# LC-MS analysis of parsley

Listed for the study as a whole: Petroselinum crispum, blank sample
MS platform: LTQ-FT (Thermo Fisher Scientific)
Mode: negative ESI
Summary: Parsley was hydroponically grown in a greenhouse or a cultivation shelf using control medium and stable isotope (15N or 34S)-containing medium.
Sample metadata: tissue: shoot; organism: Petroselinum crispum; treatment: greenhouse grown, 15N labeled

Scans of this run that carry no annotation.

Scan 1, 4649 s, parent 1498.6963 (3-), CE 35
'1408.7062','414'; '1458.4337','999'; '1468.8141','556'

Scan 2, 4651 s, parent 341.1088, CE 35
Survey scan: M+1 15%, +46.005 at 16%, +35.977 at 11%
'101.0376','47'; '112.9461','152'; '118.9484','126'; '130.9740','80'; '143.0586','116'; '160.8099','140'; '179.0274','999'; '183.1268','34'; '267.3268','30'; '279.2261','75'; '295.2729','33'; '297.0958','106'; '323.3879','376'; '325.3094','112'; '326.1251','32'

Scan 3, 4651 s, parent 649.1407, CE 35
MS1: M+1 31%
'477.2111','37'; '513.3928','92'; '534.4357','31'; '564.4758','51'; '568.0810','31'; '588.8089','50'; '590.3038','72'; '602.0145','35'; '604.4074','60'; '605.6985','548'; '606.3267','999'; '619.6389','42'; '627.6044','40'; '631.8408','70'

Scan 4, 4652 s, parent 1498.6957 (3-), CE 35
'524.8427','498'; '1342.1760','476'; '1452.8363','292'; '1469.1267','999'

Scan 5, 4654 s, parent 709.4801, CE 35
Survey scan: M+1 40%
'279.2961','999'; '280.2156','350'; '447.2018','110'; '448.2462','64'

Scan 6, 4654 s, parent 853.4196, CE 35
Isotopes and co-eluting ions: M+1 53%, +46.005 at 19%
'343.8600','325'; '485.4132','145'; '541.5275','336'; '571.0861','164'; '651.4620','250'; '663.3082','174'; '679.1525','135'; '703.1559','559'; '709.1179','209'; '717.5050','606'; '719.2746','228'; '731.7621','347'; '735.3926','382'; '755.9209','410'; '769.0162','183'; '773.6186','219'; '775.7100','650'; '779.5103','409'; '789.2136','164'; '793.3987','536'; '803.2057','145'; '807.4687','514'; '808.8322','999'; '809.5271','275'; '819.6461','135'; '823.5024','223'; '832.9742','286'; '835.2921','430'

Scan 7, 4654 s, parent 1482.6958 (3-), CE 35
'1298.2793','103'; '1298.9685','79'; '1302.2590','145'; '1307.9854','126'; '1322.9803','308'; '1363.4407','89'; '1364.3130','117'; '1375.9137','108'; '1391.3032','51'; '1437.5079','71'; '1438.6691','90'; '1441.6600','56'; '1442.9679','197'; '1447.1063','232'; '1452.5580','999'; '1453.3387','798'; '1457.3525','192'; '1458.0104','194'; '1461.0350','119'; '1461.7247','430'; '1467.7223','55'; '1599.9711','54'; '1690.8844','70'; '1847.1638','189'; '1855.8043','88'; '1963.0079','97'; '1985.1227','137'; '1986.4138','86'

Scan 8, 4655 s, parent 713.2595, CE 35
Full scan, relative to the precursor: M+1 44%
'297.2263','57'; '311.2208','71'; '343.0513','65'; '367.3317','61'; '369.2488','250'; '371.0793','75'; '459.2546','139'; '477.1315','44'; '505.2733','783'; '519.2167','194'; '523.3190','76'; '537.3154','999'; '538.1882','85'; '551.3871','101'; '552.2769','37'; '583.5598','41'; '596.7361','46'; '629.0827','83'; '640.0505','42'; '665.5618','104'; '668.4260','83'; '669.2750','48'; '682.4937','44'; '683.1154','42'; '693.0268','48'; '694.6243','128'; '695.2271','41'; '698.3097','88'

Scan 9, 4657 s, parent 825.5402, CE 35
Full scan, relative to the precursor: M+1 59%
'765.6851','198'; '766.5045','999'; '780.4760','49'

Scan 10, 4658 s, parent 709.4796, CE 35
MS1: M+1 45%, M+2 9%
'279.2442','999'; '280.2772','426'; '447.2690','117'; '448.2961','41'; '477.3810','39'; '692.2379','51'

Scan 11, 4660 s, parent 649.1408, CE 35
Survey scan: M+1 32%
'605.2726','999'

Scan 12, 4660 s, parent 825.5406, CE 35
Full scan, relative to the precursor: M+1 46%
'765.7186','279'; '766.4996','999'

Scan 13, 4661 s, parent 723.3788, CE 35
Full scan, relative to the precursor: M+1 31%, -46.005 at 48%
'397.1616','160'; '513.1236','30'; '569.2065','31'; '581.5944','46'; '593.0685','34'; '607.1505','67'; '617.4050','36'; '621.3085','61'; '638.8837','35'; '659.2356','72'; '667.3293','42'; '677.2252','999'; '679.0249','531'; '687.2806','45'; '705.1089','94'

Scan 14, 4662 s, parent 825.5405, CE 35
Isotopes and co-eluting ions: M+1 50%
'765.3745','999'

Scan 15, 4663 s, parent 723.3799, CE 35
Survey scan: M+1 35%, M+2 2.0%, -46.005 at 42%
'256.3010','33'; '397.0841','45'; '465.4282','47'; '605.2718','44'; '677.2028','999'; '679.0502','207'; '687.4840','69'; '705.5450','61'

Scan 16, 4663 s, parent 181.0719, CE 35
'59.0551','37'; '71.0182','44'; '85.0594','40'; '89.0382','281'; '101.0394','398'; '112.9217','109'; '115.1017','32'; '118.8903','321'; '130.9389','131'; '143.0205','100'; '149.0499','91'; '161.0592','55'; '162.9945','999'

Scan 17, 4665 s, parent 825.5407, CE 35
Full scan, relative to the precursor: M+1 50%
'765.4208','999'

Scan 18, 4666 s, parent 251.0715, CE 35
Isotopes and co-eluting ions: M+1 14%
'149.0584','102'; '179.0324','220'; '180.1927','131'; '181.1219','58'; '191.1553','187'; '193.0516','122'; '195.1101','188'; '205.0681','165'; '207.2078','585'; '208.2040','263'; '209.1089','205'; '222.0632','535'; '223.0778','999'; '233.2894','831'; '249.2061','106'

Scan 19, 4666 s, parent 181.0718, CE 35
'59.0121','59'; '70.9391','54'; '85.0269','38'; '89.0200','252'; '100.9352','433'; '113.0162','121'; '115.0201','37'; '118.9235','359'; '130.9726','151'; '142.9570','108'; '149.0043','98'; '161.0632','68'; '163.0308','999'

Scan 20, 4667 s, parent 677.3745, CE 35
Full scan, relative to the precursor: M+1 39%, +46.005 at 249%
'235.1178','93'; '279.2971','61'; '287.0749','71'; '305.1968','50'; '397.2087','999'; '415.1780','399'; '593.0029','32'; '617.2994','32'; '633.2139','55'; '639.5198','35'; '645.1011','57'; '645.9716','32'

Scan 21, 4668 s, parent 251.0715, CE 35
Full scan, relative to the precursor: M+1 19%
'105.0285','40'; '163.1851','92'; '165.1325','73'; '179.1219','40'; '180.8668','135'; '190.9782','54'; '205.1685','48'; '206.1915','83'; '207.1083','389'; '208.0888','172'; '209.0434','75'; '222.1376','212'; '223.1600','553'; '231.0806','120'; '233.2725','999'

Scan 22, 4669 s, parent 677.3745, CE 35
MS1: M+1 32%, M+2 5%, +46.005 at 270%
'235.2106','78'; '279.3006','50'; '287.2595','34'; '305.1022','66'; '397.2399','999'; '415.2265','412'; '593.0607','32'; '613.1519','35'

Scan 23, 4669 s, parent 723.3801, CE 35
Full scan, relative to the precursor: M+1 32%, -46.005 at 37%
'473.7914','36'; '661.6658','40'; '663.8187','60'; '678.1854','999'; '679.9519','50'; '680.5905','41'; '702.3196','51'; '706.4911','74'

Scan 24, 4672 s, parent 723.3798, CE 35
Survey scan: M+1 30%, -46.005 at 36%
'235.0959','70'; '333.1336','65'; '397.2498','240'; '398.2072','90'; '416.1859','54'; '447.3798','57'; '484.4631','67'; '510.5716','51'; '581.0977','86'; '591.4438','98'; '661.2089','65'; '664.3920','71'; '665.0436','33'; '675.9984','33'; '677.4395','353'; '678.1468','999'; '678.7820','33'; '679.8817','38'; '694.7606','33'; '695.5619','120'; '705.4186','112'; '706.6409','31'

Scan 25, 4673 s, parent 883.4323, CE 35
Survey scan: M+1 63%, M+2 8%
'275.1794','94'; '293.0325','65'; '369.1249','97'; '397.1495','97'; '415.3085','56'; '515.0685','54'; '527.3843','130'; '529.3288','143'; '625.2472','117'; '633.4266','151'; '651.2237','999'; '735.5104','68'; '747.4253','133'; '751.6180','62'; '755.0715','71'; '761.5850','206'; '765.4186','72'; '769.3682','53'; '779.5023','239'; '785.0847','62'; '795.6042','127'; '801.5792','159'; '805.5906','56'; '816.7165','64'; '821.4104','215'; '823.2048','112'; '855.0727','75'; '865.3830','301'

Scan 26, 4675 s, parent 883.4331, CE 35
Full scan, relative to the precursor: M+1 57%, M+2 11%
'253.0504','145'; '293.3170','178'; '419.2858','151'; '529.7043','310'; '553.2130','204'; '571.4294','249'; '629.6011','165'; '632.6306','105'; '633.5444','189'; '651.1831','999'; '714.8261','207'; '733.7758','99'; '735.2859','222'; '741.0154','119'; '741.9321','99'; '762.3207','304'; '765.6231','117'; '767.3072','290'; '777.5419','430'; '779.5605','667'; '793.2131','268'; '821.4308','171'; '823.4614','538'; '825.4937','303'; '838.0109','257'; '838.9794','112'; '847.1312','449'; '865.4243','759'

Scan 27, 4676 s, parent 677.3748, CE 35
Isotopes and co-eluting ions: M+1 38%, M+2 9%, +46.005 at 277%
'252.2913','62'; '274.1193','55'; '279.0086','72'; '287.1573','72'; '288.1161','50'; '304.9786','157'; '347.2936','103'; '397.1437','766'; '398.1608','999'; '415.1766','853'; '416.2942','759'; '426.1561','50'; '508.0150','53'; '530.1978','56'; '541.3401','50'; '564.4028','53'; '581.1307','226'; '593.2120','149'; '594.3420','309'; '597.8010','84'; '599.6307','103'; '602.0824','129'; '614.1431','51'; '615.8921','97'; '620.2225','119'; '633.9069','290'; '634.5087','106'; '642.5316','99'

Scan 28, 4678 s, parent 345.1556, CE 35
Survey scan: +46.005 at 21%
'112.9299','63'; '158.9217','128'; '161.0261','562'; '165.1441','36'; '182.9944','999'; '219.1591','40'; '245.1071','47'; '262.1151','49'; '301.0776','246'; '309.2269','119'; '317.1446','79'; '325.1017','56'; '326.1555','43'; '327.3843','425'

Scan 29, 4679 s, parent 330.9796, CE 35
'181.0844','35'; '290.9733','32'; '313.2492','999'

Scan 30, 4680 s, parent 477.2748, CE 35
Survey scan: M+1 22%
'279.2338','999'
